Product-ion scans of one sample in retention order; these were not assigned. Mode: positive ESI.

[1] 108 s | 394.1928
79.023 12
83.049 33
88.040 13
110.072 100
111.067 32
144.064 15
146.056 12
152.080 44
157.853 13
170.084 26
183.100 21
188.116 18
212.104 36
274.236 20
292.175 33
334.174 28
352.182 37
376.186 17

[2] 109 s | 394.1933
81.015 5
85.028 4
110.072 37
111.058 4
152.083 25
170.092 24
180.077 9
212.098 6
221.051 5
292.166 26
293.161 6
331.269 4
334.175 6
352.190 13
353.195 7
362.168 4
376.190 5
394.199 100

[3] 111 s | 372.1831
87.042 12
91.054 10
103.040 100
131.076 8
135.009 5
147.065 24
160.101 9
163.096 6
191.092 5
203.106 7
214.050 6
234.126 7
237.026 7
254.033 8
285.042 5
292.960 13
309.158 6
355.159 14

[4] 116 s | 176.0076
77.002 6
86.002 6
88.001 6
95.009 100
95.999 16
104.015 40
107.000 7
116.005 9
126.012 5
161.024 4

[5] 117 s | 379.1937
79.054 31
81.070 25
93.071 20
95.083 20
95.919 10
105.069 16
107.086 100
109.066 7
121.100 27
123.080 42
131.086 11
149.096 90
150.103 9
155.108 69
167.105 14
181.120 7
199.134 21
270.123 5

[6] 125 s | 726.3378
107.084 11
110.072 19
152.077 9
198.088 15
292.167 42
293.134 14
311.145 12
334.173 13
342.128 9
362.172 8
380.184 42
482.212 8
524.227 22
542.235 55
543.230 12
546.282 15
547.296 8
726.348 100

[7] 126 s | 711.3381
107.054 8
107.084 36
119.089 9
121.099 12
123.081 11
131.086 9
141.093 20
147.084 11
149.096 43
167.107 7
185.117 8
203.108 7
280.105 7
293.138 100
294.140 9
311.147 70
329.159 36
341.665 10

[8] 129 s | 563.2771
96.044 6
107.086 9
110.061 6
112.075 6
113.057 7
136.061 100
137.058 10
181.083 7
184.063 11
198.112 14
205.191 10
280.149 7
292.163 13
360.163 11
363.186 6
370.197 6
428.229 21
563.282 71

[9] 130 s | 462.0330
134.979 44
152.990 39
171.000 44
175.005 11
184.004 23
202.020 23
211.032 15
220.029 65
221.033 8
231.004 8
238.039 20
256.057 8
262.019 27
280.031 37
298.040 26
324.024 25
342.031 100
384.021 19

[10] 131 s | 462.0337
134.978 92
152.990 90
171.000 34
184.005 34
202.019 20
211.024 16
215.073 14
220.028 100
238.039 96
262.021 34
271.031 20
280.031 54
298.010 15
298.043 23
306.015 27
324.019 33
342.029 90
402.029 15

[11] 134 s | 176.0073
77.989 5
86.004 36
95.009 100
95.997 20
97.002 4
103.990 8
104.014 45
116.006 36
118.994 5
125.010 9
146.006 6
160.022 6

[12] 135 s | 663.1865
297.077 32
309.077 36
310.079 9
327.088 100
328.091 14
335.092 11
351.090 12
363.089 35
364.091 7
369.098 21
381.099 23
441.128 7
471.134 7
483.131 12
489.148 10
531.155 23
543.150 8
645.180 15

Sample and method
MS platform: Maxis II HD Bruker q-TOF
Sample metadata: run type: standard
Study: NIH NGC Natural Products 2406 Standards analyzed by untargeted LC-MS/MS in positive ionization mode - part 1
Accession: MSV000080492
